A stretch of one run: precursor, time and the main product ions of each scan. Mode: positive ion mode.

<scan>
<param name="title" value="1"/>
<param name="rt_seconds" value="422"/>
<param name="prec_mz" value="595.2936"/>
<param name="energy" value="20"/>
<productMz>137.047</productMz>
<rel>999</rel>
</scan>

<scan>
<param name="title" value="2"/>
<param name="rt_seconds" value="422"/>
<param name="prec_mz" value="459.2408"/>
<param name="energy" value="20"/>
<productMz>103.039 265.141</productMz>
<rel>999 924</rel>
</scan>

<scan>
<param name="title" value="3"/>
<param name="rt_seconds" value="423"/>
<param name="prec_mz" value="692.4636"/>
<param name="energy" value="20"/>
<productMz>676.429 676.929</productMz>
<rel>865 999</rel>
</scan>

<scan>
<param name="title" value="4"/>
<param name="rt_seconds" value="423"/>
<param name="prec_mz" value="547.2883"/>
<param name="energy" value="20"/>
<productMz>104.107 137.046 184.074 544.343 545.345</productMz>
<rel>839 999 604 373 615</rel>
</scan>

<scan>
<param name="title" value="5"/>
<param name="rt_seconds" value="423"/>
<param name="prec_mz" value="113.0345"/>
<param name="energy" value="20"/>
<productMz>113.035</productMz>
<rel>999</rel>
</scan>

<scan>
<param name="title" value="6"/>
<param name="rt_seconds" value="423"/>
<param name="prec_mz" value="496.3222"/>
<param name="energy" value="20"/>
<productMz>104.107 105.111 184.074 185.077 478.330</productMz>
<rel>740 44 999 53 61</rel>
</scan>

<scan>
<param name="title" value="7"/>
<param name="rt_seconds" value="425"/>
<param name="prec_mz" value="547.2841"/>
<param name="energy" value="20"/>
<productMz>104.108 137.046 184.074 544.341 545.344</productMz>
<rel>597 999 411 233 320</rel>
</scan>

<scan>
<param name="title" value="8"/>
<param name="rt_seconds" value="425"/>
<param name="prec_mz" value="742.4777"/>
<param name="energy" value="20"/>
<productMz>496.340 497.341 742.482</productMz>
<rel>999 343 480</rel>
</scan>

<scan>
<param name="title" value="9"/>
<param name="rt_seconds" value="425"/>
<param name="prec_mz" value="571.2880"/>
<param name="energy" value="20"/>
<productMz>104.107 137.047 138.047 184.074</productMz>
<rel>66 999 76 89</rel>
</scan>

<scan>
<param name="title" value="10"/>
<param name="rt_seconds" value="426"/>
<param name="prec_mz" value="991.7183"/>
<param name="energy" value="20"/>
<productMz>496.342 497.350 989.655</productMz>
<rel>999 308 227</rel>
</scan>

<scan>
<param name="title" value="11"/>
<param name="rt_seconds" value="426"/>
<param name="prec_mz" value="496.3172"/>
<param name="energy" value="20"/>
<productMz>104.107 105.111 184.074 185.077 478.331</productMz>
<rel>797 43 999 57 65</rel>
</scan>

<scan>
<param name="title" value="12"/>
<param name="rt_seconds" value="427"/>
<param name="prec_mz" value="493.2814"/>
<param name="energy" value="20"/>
<productMz>86.097 104.107 184.074 478.330</productMz>
<rel>42 885 999 90</rel>
</scan>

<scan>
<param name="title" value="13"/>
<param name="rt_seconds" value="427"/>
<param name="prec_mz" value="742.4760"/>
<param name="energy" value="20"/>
<productMz>496.339 497.344 742.476</productMz>
<rel>999 314 477</rel>
</scan>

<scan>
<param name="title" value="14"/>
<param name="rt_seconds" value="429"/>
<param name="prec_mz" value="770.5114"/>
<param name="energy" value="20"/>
<productMz>496.339 522.356 524.374 525.376 768.495 770.509</productMz>
<rel>261 268 999 325 241 529</rel>
</scan>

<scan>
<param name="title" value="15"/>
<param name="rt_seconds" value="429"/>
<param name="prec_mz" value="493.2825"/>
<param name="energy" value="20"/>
<productMz>104.107 184.074 188.072 247.145 478.331</productMz>
<rel>859 999 42 75 78</rel>
</scan>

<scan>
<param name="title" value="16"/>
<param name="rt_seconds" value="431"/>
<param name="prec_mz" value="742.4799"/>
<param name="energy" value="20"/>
<productMz>496.341 497.344 498.345 742.479</productMz>
<rel>999 270 66 433</rel>
</scan>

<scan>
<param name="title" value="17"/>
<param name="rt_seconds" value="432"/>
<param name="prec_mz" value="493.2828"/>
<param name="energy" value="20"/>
<productMz>86.097 104.107 184.074 188.072 247.144 478.331 493.280</productMz>
<rel>47 850 999 83 114 84 41</rel>
</scan>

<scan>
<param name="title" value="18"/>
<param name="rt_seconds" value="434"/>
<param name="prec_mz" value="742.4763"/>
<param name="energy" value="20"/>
<productMz>247.145 496.340 497.344 498.346 742.475</productMz>
<rel>95 999 278 75 493</rel>
</scan>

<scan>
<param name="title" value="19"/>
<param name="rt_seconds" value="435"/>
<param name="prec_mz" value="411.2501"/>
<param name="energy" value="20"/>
<productMz>313.273</productMz>
<rel>999</rel>
</scan>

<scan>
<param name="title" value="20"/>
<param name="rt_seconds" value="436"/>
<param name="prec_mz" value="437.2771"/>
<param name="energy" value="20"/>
<productMz>155.010</productMz>
<rel>999</rel>
</scan>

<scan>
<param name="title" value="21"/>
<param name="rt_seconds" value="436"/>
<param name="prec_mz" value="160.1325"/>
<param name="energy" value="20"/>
<productMz>158.118</productMz>
<rel>999</rel>
</scan>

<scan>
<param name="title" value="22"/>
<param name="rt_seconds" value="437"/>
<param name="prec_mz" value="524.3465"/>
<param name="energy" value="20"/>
<productMz>86.097 104.107 105.111 184.074 185.077 506.360 522.356</productMz>
<rel>48 873 42 999 65 76 386</rel>
</scan>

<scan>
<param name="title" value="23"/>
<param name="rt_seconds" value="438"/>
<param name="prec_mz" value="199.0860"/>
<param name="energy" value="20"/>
<productMz>137.047 181.073</productMz>
<rel>752 999</rel>
</scan>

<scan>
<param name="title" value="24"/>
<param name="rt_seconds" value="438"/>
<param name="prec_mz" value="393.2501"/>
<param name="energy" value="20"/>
<productMz>155.012</productMz>
<rel>999</rel>
</scan>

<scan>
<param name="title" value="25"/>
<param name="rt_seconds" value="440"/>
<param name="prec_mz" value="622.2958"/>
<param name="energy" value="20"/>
<productMz>153.042 305.072 429.237 622.291</productMz>
<rel>363 279 519 999</rel>
</scan>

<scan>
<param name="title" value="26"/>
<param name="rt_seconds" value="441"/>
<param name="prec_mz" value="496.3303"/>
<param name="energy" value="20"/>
<productMz>86.096 104.107 105.110 184.074 185.077 478.330</productMz>
<rel>42 784 42 999 50 68</rel>
</scan>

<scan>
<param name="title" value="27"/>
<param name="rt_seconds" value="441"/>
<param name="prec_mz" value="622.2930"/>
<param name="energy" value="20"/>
<productMz>103.039 153.040 429.236 622.290</productMz>
<rel>233 215 725 999</rel>
</scan>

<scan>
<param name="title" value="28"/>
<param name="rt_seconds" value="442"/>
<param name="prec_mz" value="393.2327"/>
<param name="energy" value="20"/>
<productMz>155.011</productMz>
<rel>999</rel>
</scan>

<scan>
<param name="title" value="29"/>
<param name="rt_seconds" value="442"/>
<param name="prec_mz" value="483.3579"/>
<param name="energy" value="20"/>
<productMz>86.096 104.107 184.073 481.351 483.365</productMz>
<rel>78 999 267 89 332</rel>
</scan>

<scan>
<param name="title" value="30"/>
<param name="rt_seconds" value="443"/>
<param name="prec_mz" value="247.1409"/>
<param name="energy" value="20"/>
<productMz>118.066 142.066 143.073 144.081 146.061 147.064 170.060 188.071 189.074 247.144</productMz>
<rel>255 41 56 223 852 90 61 999 127 42</rel>
</scan>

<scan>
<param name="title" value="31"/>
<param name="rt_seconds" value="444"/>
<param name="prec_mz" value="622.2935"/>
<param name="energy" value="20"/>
<productMz>89.061 103.039 429.232 430.238 622.291</productMz>
<rel>93 245 511 180 999</rel>
</scan>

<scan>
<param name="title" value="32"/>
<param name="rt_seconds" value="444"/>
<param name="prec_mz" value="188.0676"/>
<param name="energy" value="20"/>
<productMz>84.045 115.055 118.066 130.051 143.074 144.080 146.061 188.071</productMz>
<rel>942 64 227 999 120 97 293 95</rel>
</scan>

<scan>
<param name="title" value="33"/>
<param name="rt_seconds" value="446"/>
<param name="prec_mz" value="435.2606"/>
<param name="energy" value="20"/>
<productMz>155.011 337.276 339.289</productMz>
<rel>778 999 547</rel>
</scan>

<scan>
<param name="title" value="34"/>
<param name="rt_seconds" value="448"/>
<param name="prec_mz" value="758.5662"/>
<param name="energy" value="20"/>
<productMz>184.074 758.571</productMz>
<rel>917 999</rel>
</scan>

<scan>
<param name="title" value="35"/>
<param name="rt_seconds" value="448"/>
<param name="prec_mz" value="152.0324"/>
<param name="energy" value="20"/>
<productMz>110.035</productMz>
<rel>999</rel>
</scan>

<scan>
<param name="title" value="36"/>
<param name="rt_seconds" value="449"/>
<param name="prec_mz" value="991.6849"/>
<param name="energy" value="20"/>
<productMz>496.338 497.344 991.675</productMz>
<rel>119 71 999</rel>
</scan>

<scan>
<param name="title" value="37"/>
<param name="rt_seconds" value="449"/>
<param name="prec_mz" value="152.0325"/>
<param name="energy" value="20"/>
<productMz>110.036</productMz>
<rel>999</rel>
</scan>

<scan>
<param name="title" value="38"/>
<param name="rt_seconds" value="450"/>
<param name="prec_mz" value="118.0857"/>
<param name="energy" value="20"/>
<productMz>118.086</productMz>
<rel>999</rel>
</scan>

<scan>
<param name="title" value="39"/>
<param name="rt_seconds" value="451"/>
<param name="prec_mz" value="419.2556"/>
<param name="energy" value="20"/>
<productMz>155.011</productMz>
<rel>999</rel>
</scan>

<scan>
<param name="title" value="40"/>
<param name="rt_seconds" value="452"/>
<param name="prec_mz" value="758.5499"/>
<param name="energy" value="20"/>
<productMz>184.074</productMz>
<rel>999</rel>
</scan>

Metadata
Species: Homo sapiens
MS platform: Bruker Impact II QqTOF
Clinical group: compensated NAFLD-related cirrhosis
Material: serum
Method: HILIC; SeQuant ZIC-pHILIC Column; Bruker Impact II QqTOF
This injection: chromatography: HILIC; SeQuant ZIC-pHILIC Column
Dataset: Cirrhosis-related metabolomics study
